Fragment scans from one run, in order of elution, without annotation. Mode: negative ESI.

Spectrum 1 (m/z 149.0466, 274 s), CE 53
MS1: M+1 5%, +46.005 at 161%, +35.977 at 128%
{"msms": [[71.0139, 1.000], [59.0138, 0.933], [102.7320, 0.368], [121.8083, 0.359], [100.9416, 0.335], [97.4775, 0.302], [55.4151, 0.282], [59.7740, 0.276]]}

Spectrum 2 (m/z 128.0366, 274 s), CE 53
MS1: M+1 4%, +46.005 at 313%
{"msms": [[91.9941, 1.000], [128.0369, 0.851], [91.9876, 0.820], [112.8761, 0.271], [108.1491, 0.254], [51.0801, 0.208]]}

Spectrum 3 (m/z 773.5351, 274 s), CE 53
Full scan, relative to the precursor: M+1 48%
{"msms": [[78.9595, 1.000], [773.5367, 0.331], [279.2319, 0.083], [442.0508, 0.051], [547.0323, 0.050], [149.0997, 0.046], [227.1910, 0.044]]}

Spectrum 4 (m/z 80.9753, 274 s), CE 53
{"msms": [[74.1093, 1.000], [54.5196, 0.918], [69.2689, 0.874]]}

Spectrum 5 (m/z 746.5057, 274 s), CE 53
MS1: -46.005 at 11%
{"msms": [[78.9594, 1.000], [746.5101, 0.250], [91.9922, 0.125], [279.2339, 0.120], [280.2376, 0.074], [572.1461, 0.066], [372.8093, 0.063], [130.9629, 0.060], [133.1560, 0.057], [311.0721, 0.056], [182.1506, 0.050]]}

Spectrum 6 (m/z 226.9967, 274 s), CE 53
{"msms": [[91.9887, 1.000], [91.9935, 0.637], [93.0408, 0.628], [92.0025, 0.586], [188.8609, 0.586], [61.9088, 0.528]]}

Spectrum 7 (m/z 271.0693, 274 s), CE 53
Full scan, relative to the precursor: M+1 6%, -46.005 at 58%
{"msms": [[92.0262, 1.000], [135.0325, 0.444], [65.0146, 0.423], [91.9898, 0.328]]}

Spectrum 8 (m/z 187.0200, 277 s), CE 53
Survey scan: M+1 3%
{"msms": [[58.0298, 1.000], [91.9894, 0.325], [95.7595, 0.251], [81.2432, 0.224], [65.0014, 0.210], [50.7715, 0.182]]}

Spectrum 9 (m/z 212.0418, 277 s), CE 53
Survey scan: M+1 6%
{"msms": [[61.9883, 1.000]]}

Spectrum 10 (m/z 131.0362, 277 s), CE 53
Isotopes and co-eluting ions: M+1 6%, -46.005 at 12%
{"msms": [[91.9918, 1.000], [120.4328, 0.818], [81.5433, 0.730], [54.4350, 0.673], [83.8486, 0.647]]}

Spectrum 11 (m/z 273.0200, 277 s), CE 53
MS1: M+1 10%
{"msms": [[68.9959, 1.000], [91.9918, 0.321], [89.0251, 0.281], [100.9234, 0.187], [61.9513, 0.168]]}

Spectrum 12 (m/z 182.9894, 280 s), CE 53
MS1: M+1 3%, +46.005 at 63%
{"msms": [[68.9958, 1.000], [112.9871, 0.245]]}

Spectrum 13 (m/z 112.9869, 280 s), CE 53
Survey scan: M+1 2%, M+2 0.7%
{"msms": [[68.9959, 1.000]]}

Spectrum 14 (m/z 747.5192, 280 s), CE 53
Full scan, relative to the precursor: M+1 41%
{"msms": [[78.9595, 1.000], [282.2529, 0.125], [281.2494, 0.064], [614.1158, 0.041]]}

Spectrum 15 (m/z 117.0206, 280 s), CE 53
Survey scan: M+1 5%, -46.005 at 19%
{"msms": [[72.9932, 1.000], [91.9893, 0.969], [91.9942, 0.891], [83.6029, 0.786], [84.2954, 0.730]]}

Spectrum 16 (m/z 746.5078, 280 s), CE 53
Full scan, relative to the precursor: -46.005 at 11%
{"msms": [[78.9595, 1.000], [746.5035, 0.279], [91.9924, 0.161], [279.2329, 0.122], [575.6877, 0.107], [285.2480, 0.104], [672.5300, 0.102], [370.3157, 0.102], [418.4675, 0.096], [545.3737, 0.095]]}

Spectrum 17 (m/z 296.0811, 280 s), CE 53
{"msms": [[64.0652, 1.000], [172.9614, 0.983], [146.0307, 0.964], [54.0455, 0.816]]}

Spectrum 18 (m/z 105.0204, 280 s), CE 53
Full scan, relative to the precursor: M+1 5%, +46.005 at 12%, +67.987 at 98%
{"msms": [[105.0211, 1.000], [72.9937, 0.672], [91.9924, 0.299], [101.0919, 0.258], [52.9265, 0.251]]}

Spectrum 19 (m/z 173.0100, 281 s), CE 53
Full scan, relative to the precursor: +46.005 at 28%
{"msms": [[91.9923, 1.000], [92.0263, 0.918], [153.0389, 0.821], [83.2205, 0.705], [81.2333, 0.644]]}

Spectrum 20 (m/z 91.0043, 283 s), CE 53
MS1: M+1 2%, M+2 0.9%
{"msms": [[60.7189, 1.000], [81.5251, 0.954], [55.1087, 0.903]]}

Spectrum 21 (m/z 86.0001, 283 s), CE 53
{"msms": [[86.0002, 1.000], [66.4965, 0.056], [75.7814, 0.045], [61.4745, 0.042]]}

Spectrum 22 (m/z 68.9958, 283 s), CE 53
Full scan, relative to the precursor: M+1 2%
{"msms": [[59.8781, 1.000], [64.1739, 0.988], [54.5983, 0.965], [60.1899, 0.951]]}

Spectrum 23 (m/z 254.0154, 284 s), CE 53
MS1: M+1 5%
{"msms": [[61.9883, 1.000], [91.9927, 0.138], [195.1249, 0.069], [123.1059, 0.065], [78.9121, 0.058], [197.2239, 0.058]]}

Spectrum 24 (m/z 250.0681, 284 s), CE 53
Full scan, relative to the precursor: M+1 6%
{"msms": [[61.9884, 1.000], [91.9936, 0.074], [115.7852, 0.073], [73.9936, 0.064], [177.6373, 0.061], [60.2948, 0.060], [71.7314, 0.056]]}

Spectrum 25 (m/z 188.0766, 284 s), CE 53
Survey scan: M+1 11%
{"msms": [[58.0300, 1.000], [152.6623, 0.834], [91.9931, 0.804], [116.6638, 0.754], [101.4618, 0.729], [118.4673, 0.714], [58.9796, 0.671], [79.1886, 0.643], [84.6942, 0.615], [66.1138, 0.605], [55.8786, 0.572], [55.8016, 0.568]]}

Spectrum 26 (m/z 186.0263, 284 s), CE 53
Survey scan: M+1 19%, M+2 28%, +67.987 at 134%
{"msms": [[91.9898, 1.000], [83.4327, 0.501], [59.7215, 0.462], [57.0038, 0.449], [51.8926, 0.445], [55.2479, 0.442]]}

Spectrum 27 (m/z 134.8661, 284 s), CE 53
{"msms": [[92.0262, 1.000], [65.0145, 0.426], [66.0098, 0.157], [134.8669, 0.095], [133.0174, 0.042]]}

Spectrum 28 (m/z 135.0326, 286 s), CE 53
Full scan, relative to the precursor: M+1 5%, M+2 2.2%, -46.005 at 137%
{"msms": [[92.0262, 1.000], [135.0327, 0.673], [65.0145, 0.440], [66.0098, 0.171], [106.0297, 0.043]]}

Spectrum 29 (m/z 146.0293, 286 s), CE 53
{"msms": [[58.9960, 1.000], [91.9910, 0.959], [59.9475, 0.622], [59.9365, 0.591]]}

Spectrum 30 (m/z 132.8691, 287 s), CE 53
{"msms": [[132.8694, 1.000], [68.9958, 0.872], [112.9871, 0.161], [71.0143, 0.062]]}

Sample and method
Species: Mus musculus
Mass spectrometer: Thermo Q Exactive Orbitrap
Dose: 3 µg per mouse
Treatment: intracerebroventricular leptin
Time: 4 h after injection
Material: duodenum intestinal content
Run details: treatment group: Leptin; sample source: Intestinal content
Dataset: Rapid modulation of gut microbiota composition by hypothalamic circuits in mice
